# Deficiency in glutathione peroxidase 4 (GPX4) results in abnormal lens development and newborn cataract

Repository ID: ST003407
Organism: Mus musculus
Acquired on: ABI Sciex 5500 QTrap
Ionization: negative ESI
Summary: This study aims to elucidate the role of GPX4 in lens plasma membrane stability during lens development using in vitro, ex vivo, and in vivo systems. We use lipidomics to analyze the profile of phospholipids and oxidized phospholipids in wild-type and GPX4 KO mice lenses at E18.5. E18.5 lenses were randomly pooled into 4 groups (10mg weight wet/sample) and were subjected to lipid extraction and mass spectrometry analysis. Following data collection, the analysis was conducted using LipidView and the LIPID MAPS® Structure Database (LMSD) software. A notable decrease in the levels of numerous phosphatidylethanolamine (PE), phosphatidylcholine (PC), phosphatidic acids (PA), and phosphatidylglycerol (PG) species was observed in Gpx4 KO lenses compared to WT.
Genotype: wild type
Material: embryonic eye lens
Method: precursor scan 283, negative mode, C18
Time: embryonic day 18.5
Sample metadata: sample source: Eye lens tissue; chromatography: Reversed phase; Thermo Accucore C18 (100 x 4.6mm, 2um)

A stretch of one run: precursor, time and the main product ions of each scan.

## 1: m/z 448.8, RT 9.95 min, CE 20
m/z	интенсивность
305.0	49.83
316.9	12.21
323.0	13.84
325.0	22.31
343.0	12.05
344.9	25.24
349.0	15.31
360.9	12.71
369.0	27.69
388.9	42.02
404.9	13.20
408.9	38.77
428.9	42.68
448.9	100.00

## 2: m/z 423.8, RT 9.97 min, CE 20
m/z	интенсивность
251.0	11.80
298.0	11.15
300.0	23.94
310.1	14.76
316.0	20.98
317.9	13.44
320.0	13.77
336.1	13.77
338.1	24.91
343.9	28.86
364.0	29.17
384.0	25.90
403.9	33.45
423.9	100.00

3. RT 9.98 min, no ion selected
m/z	интенсивность
434.0	63.13
540.9	100.00
699.2	52.64

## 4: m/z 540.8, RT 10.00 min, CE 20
m/z	интенсивность
337.0	18.64
357.0	28.52
375.0	16.54
377.0	22.47
397.0	16.92
416.9	23.58
420.9	14.70
436.9	15.06
440.9	22.96
460.9	23.46
480.9	27.91
500.9	22.84
520.9	33.57
540.9	100.00

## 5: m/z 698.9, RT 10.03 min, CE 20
m/z	интенсивность
387.0	25.00
410.9	24.06
426.9	28.78
428.8	24.52
450.9	24.52
475.0	25.46
534.9	27.83
558.9	32.54
598.9	39.62
618.9	35.38
638.8	27.37
659.0	50.49
678.9	52.34
698.8	100.00

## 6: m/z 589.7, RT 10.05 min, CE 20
m/z	интенсивность
308.0	18.18
315.0	14.55
332.9	15.00
336.9	21.81
342.2	24.55
445.9	26.37
469.9	26.81
489.9	20.46
509.9	23.18
529.9	34.08
549.9	31.37
569.9	42.26
589.9	100.00
590.1	61.82

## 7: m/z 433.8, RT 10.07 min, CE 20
m/z	интенсивность
139.0	20.50
172.4	1.11
215.1	1.50
264.2	1.18
312.3	100.00
334.0	1.76
354.1	1.04
373.9	1.60
414.0	1.04
434.0	2.10

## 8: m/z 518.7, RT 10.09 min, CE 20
m/z	интенсивность
335.0	96.14
347.0	19.89
354.9	59.67
373.0	19.89
374.9	38.11
379.2	23.21
392.9	29.27
398.9	37.57
415.0	18.24
418.9	31.49
458.9	29.83
478.9	28.17
498.9	32.06
518.9	100.00

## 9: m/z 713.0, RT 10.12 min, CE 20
m/z	интенсивность
464.9	34.74
488.9	24.17
508.9	26.88
524.8	27.20
528.9	46.83
549.1	37.77
572.9	28.71
592.9	25.98
612.9	28.39
632.9	28.39
652.9	29.61
692.9	48.05
712.9	100.00
713.2	35.64

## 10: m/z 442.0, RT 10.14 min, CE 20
m/z	интенсивность
143.1	12.82
163.0	20.30
165.0	21.13
318.0	27.47
320.5	10.48
338.0	14.31
342.0	19.63
355.9	13.15
362.0	17.47
377.9	13.65
381.9	35.60
402.0	37.60
421.9	35.28
441.9	100.00

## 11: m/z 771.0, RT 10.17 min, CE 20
m/z	интенсивность
343.1	30.37
399.0	31.42
415.1	34.03
453.0	36.13
478.9	29.83
486.9	29.32
526.9	40.31
546.9	43.97
586.9	28.78
690.9	44.51
710.9	48.68
750.8	49.73
770.8	100.00
771.3	44.51

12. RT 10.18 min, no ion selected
m/z	интенсивность
481.0	33.33
489.3	50.00
530.2	83.35
656.5	100.00
681.4	100.00
701.7	25.00
886.3	58.35

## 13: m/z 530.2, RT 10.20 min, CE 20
m/z	интенсивность
325.9	20.25
346.0	30.57
366.0	28.10
385.9	28.93
404.0	20.67
409.9	47.92
430.0	21.07
469.9	34.72
484.2	28.93
489.9	46.29
509.9	44.63
529.9	100.00
530.1	30.57
530.4	29.76

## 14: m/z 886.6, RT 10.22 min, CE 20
m/z	интенсивность
298.0	6.58
301.2	6.46
302.2	6.46
303.2	13.62
304.3	7.74
315.1	3.93
419.2	17.55
420.1	22.97
440.1	3.81
581.2	6.12
582.2	13.16
600.2	5.08
601.1	4.85
886.3	100.00

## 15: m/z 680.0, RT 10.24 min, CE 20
m/z	интенсивность
282.3	23.35
416.0	27.00
455.9	24.08
473.2	90.53
474.2	67.14
475.2	53.27
519.9	29.93
535.9	23.35
579.9	32.84
619.9	48.90
659.9	35.03
679.8	100.00
680.1	75.20
680.3	32.13

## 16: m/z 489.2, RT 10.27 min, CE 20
m/z	интенсивность
300.9	17.65
319.0	17.65
325.0	19.03
345.0	27.69
349.0	17.65
381.0	16.96
388.9	19.37
408.9	47.41
428.9	39.11
443.2	16.96
448.9	36.33
468.9	55.03
488.9	100.00
489.1	32.86

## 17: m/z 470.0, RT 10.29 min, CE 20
m/z	интенсивность
171.1	18.81
306.0	21.78
330.0	15.84
344.0	11.88
350.0	15.19
366.0	28.39
371.9	11.88
386.0	20.79
389.9	20.46
405.9	14.20
410.0	15.84
429.9	42.90
449.9	29.71
469.9	100.00

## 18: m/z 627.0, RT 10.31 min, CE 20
m/z	интенсивность
298.9	30.44
329.0	29.35
346.9	26.10
382.9	27.17
394.9	58.69
402.9	32.62
441.0	34.79
442.9	65.23
462.9	36.96
506.9	67.38
526.9	38.04
566.8	35.86
606.9	54.35
626.9	100.00

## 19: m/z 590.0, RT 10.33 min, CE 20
m/z	интенсивность
320.1	16.20
342.0	19.24
354.0	14.17
366.0	16.71
381.9	18.23
386.0	13.42
393.3	13.16
461.9	15.19
469.9	28.10
489.9	30.64
529.9	32.15
549.9	18.74
569.9	31.64
589.9	100.00

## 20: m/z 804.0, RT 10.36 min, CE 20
m/z	интенсивность
378.9	37.50
393.9	34.38
404.0	32.81
407.2	34.38
418.0	46.88
440.0	34.38
442.0	43.75
590.0	59.38
599.8	42.19
617.8	34.38
637.9	34.38
660.0	65.62
803.9	100.00
804.3	42.19

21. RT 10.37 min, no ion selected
m/z	интенсивность
442.6	18.18
471.4	51.51
490.0	24.24
570.5	48.49
691.0	100.00
701.1	27.27
737.0	72.71

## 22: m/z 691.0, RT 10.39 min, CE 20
m/z	интенсивность
301.0	34.28
309.0	47.56
373.0	27.27
375.0	41.97
407.0	27.98
466.9	37.06
480.9	36.35
486.9	49.66
506.9	37.06
526.9	49.66
550.9	38.45
590.9	52.44
670.9	63.62
690.9	100.00

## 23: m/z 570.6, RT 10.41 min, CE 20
m/z	интенсивность
299.0	29.39
339.0	28.56
340.9	24.08
386.9	20.41
396.9	17.55
406.9	30.62
451.0	19.59
466.9	24.90
470.9	18.37
490.9	31.42
510.9	36.33
530.9	41.24
550.8	39.99
570.9	100.00

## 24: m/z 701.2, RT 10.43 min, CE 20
m/z	интенсивность
312.3	25.56
313.3	62.21
413.0	39.26
444.9	28.15
476.9	48.88
496.8	58.15
516.9	34.45
536.9	49.27
600.9	35.55
620.8	29.25
640.8	25.93
680.9	31.86
700.9	100.00
701.3	28.15

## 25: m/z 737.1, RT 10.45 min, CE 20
m/z	интенсивность
303.2	61.52
304.2	100.00
341.0	59.33
363.0	42.85
377.0	53.86
389.0	41.75
410.9	52.73
429.0	38.45
512.8	59.33
533.0	74.71
546.8	62.65
592.8	47.24
636.9	45.04
736.9	74.71

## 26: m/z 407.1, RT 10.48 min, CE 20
m/z	интенсивность
283.0	10.27
299.0	14.05
301.0	10.00
307.0	19.32
319.0	23.78
323.0	13.92
327.0	13.65
347.0	54.05
361.1	14.60
366.9	58.40
387.0	62.70
388.9	16.08
406.9	100.00
407.2	43.92

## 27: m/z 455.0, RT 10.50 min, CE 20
m/z	интенсивность
291.0	17.47
307.0	14.00
311.0	30.64
327.0	8.07
331.0	29.49
334.9	8.24
349.0	7.75
354.9	15.32
370.9	10.71
375.0	17.80
394.9	29.15
414.9	16.15
434.9	28.83
454.9	100.00

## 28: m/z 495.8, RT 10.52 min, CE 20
m/z	интенсивность
199.0	14.05
219.0	18.40
309.1	19.07
332.0	29.44
352.0	22.07
375.8	14.38
388.0	21.07
415.9	25.42
432.0	21.40
435.9	32.10
449.8	16.39
455.9	30.44
475.9	53.17
495.9	100.00

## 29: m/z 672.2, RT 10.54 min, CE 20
m/z	интенсивность
253.2	43.24
281.2	41.89
282.2	86.47
324.3	75.68
352.2	67.58
424.0	33.79
483.9	47.29
491.9	32.42
507.9	36.47
509.8	52.69
511.9	33.79
572.0	41.89
671.9	87.84
672.4	100.00

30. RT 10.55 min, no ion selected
m/z	интенсивность
407.5	6.67
445.3	10.00
449.0	60.01
673.4	23.33
698.7	10.00
707.2	30.00
737.8	100.00
760.7	20.00
874.4	23.33
974.7	10.00

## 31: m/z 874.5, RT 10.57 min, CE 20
m/z	интенсивность
259.2	8.47
279.2	3.26
279.6	3.58
303.2	100.00
303.5	3.74
448.9	2.93
504.2	4.89
528.2	7.98
558.0	3.74
571.0	2.61
730.9	2.93
754.8	6.35
814.4	7.49
814.7	3.09

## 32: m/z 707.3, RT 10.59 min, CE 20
m/z	интенсивность
350.9	63.64
353.2	87.27
361.0	63.64
382.9	65.45
399.0	74.55
416.9	61.82
433.0	65.45
442.9	63.64
475.0	67.27
502.9	90.91
562.8	85.45
646.9	100.00
686.9	85.45
707.4	94.55

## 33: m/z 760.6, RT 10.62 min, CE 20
m/z	интенсивность
253.2	100.00
283.2	28.00
327.2	73.00
403.0	34.01
415.0	12.00
424.8	10.00
450.2	93.02
456.9	17.00
488.1	15.00
536.9	13.00
556.8	16.00
593.0	33.01
720.8	24.00
760.3	35.01

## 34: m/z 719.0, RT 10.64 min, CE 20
m/z	интенсивность
359.0	35.79
428.9	25.27
455.0	24.73
466.9	25.27
474.9	28.42
494.9	35.79
534.9	41.06
598.9	30.52
658.9	37.38
659.4	83.69
678.9	33.15
698.9	35.79
718.9	80.52
719.4	100.00

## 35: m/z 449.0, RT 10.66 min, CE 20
m/z	интенсивность
301.0	21.22
305.0	30.44
319.0	13.95
325.0	41.46
329.0	13.56
345.0	25.93
348.9	18.86
361.0	15.12
365.0	16.50
368.9	47.95
388.9	48.34
408.9	34.57
428.9	40.48
448.9	100.00

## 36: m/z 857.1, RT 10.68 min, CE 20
m/z	интенсивность
172.1	26.66
306.9	33.33
370.9	33.33
391.2	47.78
432.9	31.10
466.9	32.23
570.8	37.77
583.0	27.78
634.9	30.00
645.0	30.00
696.9	36.67
716.8	27.78
836.8	37.77
857.3	100.00

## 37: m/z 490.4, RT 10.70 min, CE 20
m/z	интенсивность
319.0	69.81
323.1	34.91
327.0	79.73
345.0	38.35
346.9	79.31
366.9	100.00
370.9	47.82
386.9	54.72
390.9	40.93
410.9	77.98
430.9	100.00
450.9	61.62
470.9	95.64
490.2	79.73

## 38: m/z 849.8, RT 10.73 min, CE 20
m/z	интенсивность
303.2	100.00
380.0	10.20
419.0	21.18
480.1	12.94
525.9	18.04
566.0	12.94
625.9	18.04
669.9	11.37
683.8	12.55
769.8	10.59
790.3	30.98
809.9	15.69
829.9	17.26
849.9	31.76

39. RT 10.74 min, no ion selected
m/z	интенсивность
439.7	13.64
489.3	100.00
632.9	27.27
665.6	50.00
719.7	22.73
828.3	13.64

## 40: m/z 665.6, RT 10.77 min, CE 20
m/z	интенсивность
283.2	46.44
331.0	23.66
389.0	22.77
461.9	32.59
479.9	23.66
481.9	25.00
501.9	25.00
525.9	23.22
585.8	38.40
605.9	34.81
625.9	27.22
645.9	34.38
665.4	87.50
665.9	100.00

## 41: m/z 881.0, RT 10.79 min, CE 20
m/z	интенсивность
323.0	43.21
396.9	100.00
433.9	38.28
542.9	44.43
566.9	51.86
574.8	39.50
642.9	38.28
656.9	37.04
676.9	66.65
702.8	41.97
716.8	67.92
841.0	41.97
860.8	39.50
880.8	80.22

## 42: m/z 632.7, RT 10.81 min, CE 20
m/z	интенсивность
334.9	25.78
341.0	19.92
366.9	18.75
388.9	31.64
409.0	72.66
428.9	47.27
446.9	21.09
448.9	44.14
468.9	30.86
488.9	50.00
512.9	23.83
592.8	41.41
612.9	35.55
632.9	100.00

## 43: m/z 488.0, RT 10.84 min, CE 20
m/z	интенсивность
302.0	12.08
304.0	14.32
315.0	10.74
324.0	37.82
340.0	10.96
342.1	13.20
343.9	16.77
379.9	14.10
407.9	12.08
427.9	20.58
447.9	33.33
467.9	29.08
487.9	100.00
488.2	23.72

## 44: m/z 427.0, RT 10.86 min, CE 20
m/z	интенсивность
301.0	5.78
303.0	11.41
307.0	11.13
319.0	8.24
323.0	8.38
327.0	6.79
343.0	13.87
346.9	20.67
367.0	18.79
378.9	11.13
386.9	32.52
406.9	42.63
409.0	5.92
426.9	100.00

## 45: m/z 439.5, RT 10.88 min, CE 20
m/z	интенсивность
316.0	14.72
318.9	17.32
340.0	24.29
359.0	26.35
360.0	16.29
377.3	19.65
378.9	35.14
380.0	49.11
393.2	16.02
398.9	26.62
399.9	42.89
418.9	27.65
419.9	29.45
439.2	100.00

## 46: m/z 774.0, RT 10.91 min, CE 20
m/z	интенсивность
227.2	16.38
253.2	100.00
253.6	5.46
281.3	3.78
282.2	2.10
478.2	41.60
481.9	2.10
504.2	4.20
511.9	2.10
519.9	3.36
527.9	5.88
693.9	2.52
714.4	84.47
774.3	9.66

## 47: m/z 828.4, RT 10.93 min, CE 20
m/z	интенсивность
280.2	70.02
303.0	10.00
408.9	15.00
419.9	20.00
449.0	100.00
509.9	25.00
528.9	15.00
534.9	60.01
562.8	50.00
584.9	10.00
598.9	15.00
604.8	75.00
680.8	10.00
684.9	79.98

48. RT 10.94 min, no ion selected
m/z	интенсивность
456.6	52.20
608.2	100.00
702.3	13.05
721.0	78.27
727.3	13.05
737.1	78.27

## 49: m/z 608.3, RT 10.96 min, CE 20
m/z	интенсивность
283.2	78.42
283.6	5.47
292.3	5.64
338.3	6.66
342.0	4.70
361.1	5.64
383.9	4.01
417.0	3.84
435.1	9.82
485.0	4.44
548.8	3.93
562.1	16.74
567.9	4.10
608.1	100.00

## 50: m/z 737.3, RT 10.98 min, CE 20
m/z	интенсивность
303.2	57.13
304.2	37.50
391.0	69.63
406.8	35.72
446.9	100.00
451.1	55.37
512.8	53.56
532.9	42.85
552.9	75.00
572.9	91.06
596.9	35.72
636.9	58.94
656.9	67.87
716.8	62.50

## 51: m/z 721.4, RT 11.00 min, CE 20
m/z	интенсивность
281.2	22.47
282.3	83.01
283.3	100.00
285.3	26.15
374.9	16.97
391.2	16.52
402.9	20.18
435.2	18.35
436.9	23.39
454.9	16.52
511.1	22.02
516.8	23.85
660.9	24.32
721.4	42.65

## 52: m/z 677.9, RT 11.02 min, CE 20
m/z	интенсивность
340.9	22.22
353.1	19.45
398.9	21.53
453.9	20.14
461.9	25.00
473.9	25.68
497.9	21.53
514.0	29.86
539.9	27.08
557.9	31.25
599.9	21.53
618.0	25.00
657.9	35.42
677.9	100.00

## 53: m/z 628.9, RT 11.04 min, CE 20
m/z	интенсивность
321.0	31.27
384.9	46.92
396.9	29.61
404.9	57.52
424.9	65.92
444.9	37.43
464.9	36.87
484.9	41.89
508.8	32.96
548.9	41.89
568.9	48.05
588.9	34.08
608.9	54.20
628.9	100.00

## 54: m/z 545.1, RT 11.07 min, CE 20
m/z	интенсивность
321.0	24.37
341.0	62.01
360.9	37.96
377.0	25.32
380.9	34.18
400.9	33.54
420.9	28.49
424.9	24.68
444.9	32.59
464.9	38.28
484.9	31.64
504.9	48.73
524.9	44.95
544.9	100.00

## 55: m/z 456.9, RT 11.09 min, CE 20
m/z	интенсивность
307.0	9.95
329.0	12.13
331.0	10.11
333.0	25.66
337.0	14.31
339.0	8.24
353.0	14.62
357.0	24.11
369.0	13.22
376.9	30.79
396.9	37.01
416.9	26.59
436.9	44.31
456.9	100.00

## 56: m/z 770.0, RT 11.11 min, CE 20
m/z	интенсивность
305.0	30.76
327.1	52.59
379.0	35.89
404.9	42.31
421.9	51.27
442.2	53.86
460.2	82.03
481.9	30.76
585.8	28.20
641.9	28.20
690.0	34.62
729.9	53.86
769.9	100.00
770.4	80.76

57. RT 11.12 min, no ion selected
m/z	интенсивность
412.3	8.33
417.2	4.76
489.3	1.79
542.0	12.50
608.2	25.59
666.6	2.98
737.2	100.00
747.2	2.98
762.9	11.90
788.6	4.17

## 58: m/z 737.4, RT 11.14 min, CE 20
m/z	интенсивность
250.3	6.39
267.3	6.39
282.3	49.63
283.2	100.00
335.1	8.11
352.3	10.07
353.2	5.90
411.0	7.86
430.8	6.14
452.2	8.84
552.8	6.39
557.0	8.84
592.9	6.63
737.4	7.62

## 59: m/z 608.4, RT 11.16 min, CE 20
m/z	интенсивность
283.3	38.43
283.6	4.40
292.2	35.57
389.0	3.82
404.9	3.06
409.9	3.44
419.9	3.44
424.9	3.06
435.1	10.52
442.1	3.44
562.1	100.00
568.9	2.87
587.9	4.78
608.1	34.03

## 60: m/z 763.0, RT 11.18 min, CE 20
m/z	интенсивность
255.2	35.25
311.1	25.17
327.2	34.52
403.0	20.86
453.2	43.16
478.9	23.74
508.9	25.17
531.0	20.86
538.9	35.96
598.9	37.40
702.8	28.05
703.4	100.00
762.8	28.05
763.3	23.02

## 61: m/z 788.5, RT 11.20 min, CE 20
m/z	интенсивность
267.2	9.49
281.2	100.00
283.2	24.05
299.5	7.59
303.2	13.93
305.2	30.37
309.1	11.40
327.2	58.84
327.7	18.98
429.0	6.33
476.9	7.59
478.2	89.89
728.4	17.09
788.3	46.83

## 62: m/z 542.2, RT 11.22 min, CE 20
m/z	интенсивность
179.1	18.18
245.0	40.92
301.9	13.64
327.0	9.09
374.7	27.27
378.1	40.92
385.9	18.18
440.0	22.73
441.9	31.81
482.0	100.00
501.9	13.64
521.9	40.92
541.8	36.35
542.3	81.84

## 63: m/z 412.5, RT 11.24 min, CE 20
m/z	интенсивность
195.1	23.00
289.0	21.85
305.0	23.00
309.0	14.18
313.1	24.91
325.0	15.72
329.0	24.53
332.9	19.93
345.0	14.95
353.0	60.56
372.9	100.00
392.9	95.83
394.9	22.61
412.7	15.33

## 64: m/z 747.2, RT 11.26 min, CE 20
m/z	интенсивность
255.2	7.53
281.2	11.88
303.5	7.13
391.1	16.64
449.0	4.16
451.1	5.35
460.9	7.13
465.3	3.56
483.2	12.67
498.9	5.74
503.0	4.55
687.0	5.35
687.4	100.00
747.3	57.03

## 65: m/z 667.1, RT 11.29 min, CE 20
m/z	интенсивность
337.0	26.20
372.9	21.83
417.0	26.20
422.9	22.22
440.9	21.42
443.0	19.84
460.9	23.01
463.0	25.81
522.9	28.17
526.9	28.56
566.9	34.13
626.8	36.11
646.8	21.42
666.9	100.00

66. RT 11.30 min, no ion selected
m/z	интенсивность
410.0	2.23
436.0	2.51
478.0	3.91
666.0	1.12
673.5	4.75
719.3	9.50
737.3	100.00
762.8	20.12
789.0	13.12
836.0	2.51
850.2	1.40
886.6	1.95

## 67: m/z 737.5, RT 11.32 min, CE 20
m/z	интенсивность
250.2	1.31
264.3	1.05
265.2	1.57
266.2	2.36
267.3	4.84
282.3	46.34
282.9	1.31
283.3	100.00
283.7	3.93
303.2	4.19
353.2	4.06
425.0	1.57
494.0	1.31
687.4	3.27

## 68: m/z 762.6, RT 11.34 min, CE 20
m/z	интенсивность
241.2	9.21
253.2	7.89
255.2	57.91
255.6	5.92
283.2	30.93
327.2	84.23
329.2	15.78
394.9	5.92
441.0	11.84
452.2	100.00
561.5	13.82
578.8	6.58
702.3	22.36
762.4	41.46

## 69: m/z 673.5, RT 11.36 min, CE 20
m/z	интенсивность
253.3	2.41
255.2	26.51
282.2	78.32
283.3	100.00
283.7	14.45
504.9	7.23

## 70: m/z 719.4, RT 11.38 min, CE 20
m/z	интенсивность
282.2	38.79
283.3	100.00
334.9	4.81
337.3	4.81
411.2	6.73
428.9	8.65
435.3	7.69
534.9	7.69
551.0	12.50
555.0	16.35
558.8	8.33
575.0	5.77
638.8	5.45
719.3	11.54

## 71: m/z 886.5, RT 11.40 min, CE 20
m/z	интенсивность
297.2	2.76
297.4	1.93
298.1	4.75
303.2	15.49
304.2	12.04
419.2	23.79
420.2	18.49
439.1	2.98
581.2	9.12
582.2	11.28
599.2	3.01
600.2	4.85
601.2	3.04
886.3	100.00

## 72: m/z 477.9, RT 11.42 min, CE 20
m/z	интенсивность
236.1	10.38
314.0	19.49
334.0	22.64
352.0	10.69
354.0	11.00
358.0	12.26
374.0	11.00
378.1	22.01
397.9	11.63
418.0	22.33
433.9	9.44
437.9	27.05
457.9	35.23
477.9	100.00

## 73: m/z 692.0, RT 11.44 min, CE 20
m/z	интенсивность
227.5	42.63
283.3	59.03
417.9	54.10
447.9	62.30
507.8	62.30
511.9	59.03
561.2	57.37
562.1	72.12
572.0	44.26
592.0	44.26
631.9	65.58
651.9	100.00
671.9	60.64
691.9	77.05

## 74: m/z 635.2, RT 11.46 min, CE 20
m/z	интенсивность
143.0	19.89
159.1	66.16
160.1	35.01
161.1	40.36
407.0	19.29
427.0	18.40
430.9	18.69
470.9	24.33
514.9	20.47
534.9	21.67
573.2	26.12
594.8	19.58
614.9	18.69
634.9	100.00

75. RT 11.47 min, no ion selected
m/z	интенсивность
426.0	5.22
528.0	2.09
556.2	5.22
673.3	100.00
691.0	3.92
710.0	5.22
719.2	44.90
737.5	94.24
763.1	35.77
789.1	14.10
795.6	2.61
862.9	6.27
886.4	39.16
958.7	6.79

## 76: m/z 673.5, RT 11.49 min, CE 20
m/z	интенсивность
227.2	2.75
253.2	7.20
255.2	10.29
282.3	56.25
282.8	2.40
283.3	100.00
283.6	2.06
283.8	1.20
374.9	3.09
388.9	1.03
435.1	1.89
437.3	2.57
673.4	5.49

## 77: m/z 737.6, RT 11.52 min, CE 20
m/z	интенсивность
282.3	54.79
283.2	57.13
303.2	18.25
329.2	13.49
341.0	13.49
342.0	22.22
353.2	17.46
411.1	23.80
525.8	19.04
547.2	18.25
687.4	100.00
717.9	14.28
737.4	34.91
737.9	38.09

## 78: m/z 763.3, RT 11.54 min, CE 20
m/z	интенсивность
140.0	19.10
229.1	7.01
255.2	72.61
256.2	43.31
283.3	16.56
284.2	20.39
327.3	47.14
328.2	73.88
379.0	11.46
434.1	13.38
452.2	58.59
453.2	100.00
454.9	7.64
763.4	29.93

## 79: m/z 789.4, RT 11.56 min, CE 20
m/z	интенсивность
191.2	10.94
281.2	87.50
282.2	10.94
284.2	24.22
309.2	9.38
327.2	87.50
328.2	67.97
461.1	19.53
478.2	81.25
478.7	23.44
479.2	100.00
524.1	13.28
565.0	7.03
789.3	53.12

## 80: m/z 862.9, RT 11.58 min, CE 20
m/z	интенсивность
283.2	24.01
298.0	30.01
303.0	24.01
309.1	24.01
327.5	48.01
415.2	27.99
417.2	100.00
418.3	26.01
420.1	55.99
518.9	30.01
552.3	90.04
572.9	24.01
597.0	54.02
600.1	36.02

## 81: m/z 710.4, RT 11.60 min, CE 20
m/z	интенсивность
322.9	30.64
347.0	48.39
368.4	33.86
439.0	30.64
460.9	38.72
473.0	29.03
504.9	33.86
517.0	33.86
518.9	33.86
544.9	35.47
570.9	45.17
611.0	53.22
649.9	59.67
690.9	100.00

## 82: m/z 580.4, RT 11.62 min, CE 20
m/z	интенсивность
297.2	28.56
298.2	19.69
303.0	21.62
353.0	20.08
357.1	20.08
395.0	20.08
396.9	25.10
436.9	20.85
472.9	23.94
519.9	19.69
534.3	21.62
540.9	24.33
560.9	24.33
580.4	100.00

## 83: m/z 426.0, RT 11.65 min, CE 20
m/z	интенсивность
262.0	7.88
298.1	8.21
300.0	8.37
302.0	11.99
310.1	10.18
311.9	7.71
322.0	9.52
325.9	11.00
342.1	13.46
346.0	19.37
366.0	35.30
385.9	24.79
405.9	20.69
426.0	100.00

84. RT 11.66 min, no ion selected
m/z	интенсивность
410.6	6.52
429.7	3.26
483.6	10.87
489.2	20.65
718.7	18.48
737.1	20.65
746.8	100.00
763.7	22.83
772.6	22.83
790.0	13.05
798.5	2.17
835.1	29.35
862.9	23.91
886.3	11.96

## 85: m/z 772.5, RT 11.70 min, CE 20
m/z	интенсивность
283.2	4.08
303.2	1.63
303.5	1.90
309.2	2.99
311.3	1.36
327.2	29.93
401.2	11.02
444.1	12.79
444.3	9.39
462.2	100.00
462.9	5.31
672.8	1.22
772.3	12.79
772.6	1.63

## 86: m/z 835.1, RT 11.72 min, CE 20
m/z	интенсивность
153.1	22.84
283.3	59.86
284.2	29.93
328.2	11.02
360.9	11.81
365.0	9.45
419.2	82.67
420.2	89.75
437.2	100.00
438.2	57.47
529.0	16.54
734.9	11.02
748.3	66.16
835.3	18.90

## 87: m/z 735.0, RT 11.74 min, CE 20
m/z	интенсивность
387.0	42.24
425.0	54.30
450.9	75.00
484.9	71.53
490.9	68.12
510.9	62.06
546.9	45.68
570.9	75.88
614.9	70.70
654.9	58.64
674.8	46.56
694.8	42.24
714.8	59.47
734.9	100.00

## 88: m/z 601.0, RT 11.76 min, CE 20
m/z	интенсивность
373.0	29.66
376.9	43.90
396.9	72.07
416.9	91.85
436.9	56.40
456.9	46.51
476.9	33.72
500.9	27.61
520.9	65.97
540.8	51.17
560.9	51.17
580.9	50.00
600.8	100.00
601.3	40.11

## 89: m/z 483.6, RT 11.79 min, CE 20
m/z	интенсивность
165.1	22.11
295.9	14.62
311.1	14.97
319.0	27.54
320.0	34.69
340.0	31.30
360.0	17.00
380.0	19.04
403.9	32.98
423.9	39.45
443.9	18.37
463.9	39.11
483.3	22.79
483.9	100.00

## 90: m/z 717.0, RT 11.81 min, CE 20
m/z	интенсивность
253.2	33.74
254.2	15.03
255.2	100.00
256.2	31.30
281.2	9.20
281.4	9.81
417.0	6.44
463.2	14.72
478.2	11.35
479.2	5.83
481.1	5.52
492.9	14.72
656.9	11.66
716.9	12.57

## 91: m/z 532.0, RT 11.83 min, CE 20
m/z	интенсивность
302.0	18.75
318.0	25.00
324.1	47.92
330.1	29.17
344.0	41.67
348.0	18.75
368.0	18.75
451.9	54.15
472.0	100.00
491.9	43.75
512.0	81.25
531.9	58.35
532.2	35.42
532.3	52.10
